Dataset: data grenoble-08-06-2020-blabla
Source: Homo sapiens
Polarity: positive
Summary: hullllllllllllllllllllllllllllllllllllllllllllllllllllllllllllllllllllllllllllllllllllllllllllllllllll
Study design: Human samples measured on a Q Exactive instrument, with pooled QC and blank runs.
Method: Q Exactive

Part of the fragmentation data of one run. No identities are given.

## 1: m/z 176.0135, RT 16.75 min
55.9352 12
78.9976 8
97.0081 29
106.9923 28
125.0027 100
128.9508 14
146.9613 16
153.9559 8
158.0028 18
176.0133 19

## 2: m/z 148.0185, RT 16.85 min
68.9918 40
78.9977 25
97.0079 91
120.0333 19
138.0342 65
148.0184 100

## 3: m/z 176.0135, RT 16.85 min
55.9352 13
78.9976 8
97.0080 30
106.9922 32
125.0026 100
128.9508 15
146.9613 18
153.9558 9
158.0028 20
176.0133 17

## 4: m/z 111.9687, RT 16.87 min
70.9425 28
70.9585 4
77.0133 4
84.0813 5
88.0047 13
88.9529 13
89.0025 100
97.0100 10
98.0077 81
107.0130 6

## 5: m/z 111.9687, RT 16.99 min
70.0657 4
70.9425 32
84.0812 6
88.0048 12
88.9529 14
89.0025 100
97.0100 10
98.0077 97
107.0128 7
111.9684 4

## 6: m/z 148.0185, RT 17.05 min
68.9915 31
79.9973 25
97.0081 61
100.1129 30
105.0704 29
120.0239 53
120.0448 35
130.0287 46
138.0337 62
148.0181 100

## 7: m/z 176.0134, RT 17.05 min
55.9352 14
97.0080 32
106.9922 30
125.0026 100
128.9508 15
135.9453 8
146.9612 20
153.9559 8
158.0028 18
176.0134 18

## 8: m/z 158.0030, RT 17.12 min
55.9352 15
78.9977 14
97.0081 39
106.9923 28
111.9686 5
125.0027 100
128.9509 9
135.9454 5
146.9613 8
153.9558 5

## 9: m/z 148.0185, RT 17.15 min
68.9923 43
92.0500 34
97.0080 100
120.0241 32
120.0449 51
130.0285 28
138.0343 74
146.1152 27
148.0184 92

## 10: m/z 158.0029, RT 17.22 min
55.9352 13
78.9977 14
97.0081 39
106.9923 30
111.9686 5
125.0027 100
128.9508 9
135.9453 5
146.9613 9
153.9558 5

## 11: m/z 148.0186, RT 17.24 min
60.0675 28
78.9976 29
97.0081 100
120.0240 58
130.0290 39
130.0864 42
138.0339 49
148.0186 93

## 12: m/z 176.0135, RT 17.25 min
55.9352 14
97.0080 33
106.9923 31
125.0027 100
128.9509 17
135.9454 9
146.9613 21
153.9559 10
158.0029 18
176.0134 18

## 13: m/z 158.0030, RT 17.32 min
55.9352 13
78.9977 12
97.0081 38
106.9923 28
111.9686 5
125.0027 100
128.9509 8
135.9453 4
146.9613 8
153.9559 5

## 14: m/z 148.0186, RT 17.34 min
82.9971 29
92.0502 33
97.0080 81
105.1411 30
120.0810 32
130.0290 50
130.0867 33
131.9747 29
138.0342 52
148.0189 100

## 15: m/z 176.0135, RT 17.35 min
55.9352 15
78.9977 8
97.0081 31
106.9923 33
125.0027 100
128.9508 16
146.9613 20
153.9559 10
158.0028 19
176.0134 19

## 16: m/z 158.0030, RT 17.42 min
55.9352 15
78.9977 14
97.0081 39
106.9923 31
111.9686 5
125.0027 100
128.9508 9
135.9453 5
146.9613 10
153.9559 5

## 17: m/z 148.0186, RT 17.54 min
84.0020 34
86.9188 33
92.0498 34
97.0079 96
105.0029 31
120.0236 31
120.0444 51
130.0283 50
138.0340 45
148.0189 100

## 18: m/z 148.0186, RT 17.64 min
68.9942 28
92.0500 37
97.0079 63
120.0235 43
120.0444 37
130.0288 53
130.0860 36
138.0342 52
148.0184 100

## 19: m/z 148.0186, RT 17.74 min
58.8875 37
68.9941 49
92.0500 42
97.0082 95
97.9893 34
116.9855 35
130.0077 47
130.0863 66
138.0342 49
148.0186 100

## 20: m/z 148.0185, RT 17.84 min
52.9735 30
64.9135 29
97.0079 100
108.1136 38
120.0441 56
120.0557 59
130.0288 48
130.0869 32
138.0340 52
148.0189 64

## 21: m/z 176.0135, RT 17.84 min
55.9352 12
78.9976 9
97.0080 30
106.9922 30
125.0026 100
128.9507 14
146.9612 18
153.9559 9
158.0028 19
176.0133 19

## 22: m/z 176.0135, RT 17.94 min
55.9352 13
78.9976 9
97.0080 31
106.9923 30
125.0027 100
128.9508 15
146.9612 19
153.9559 9
158.0028 20
176.0133 19
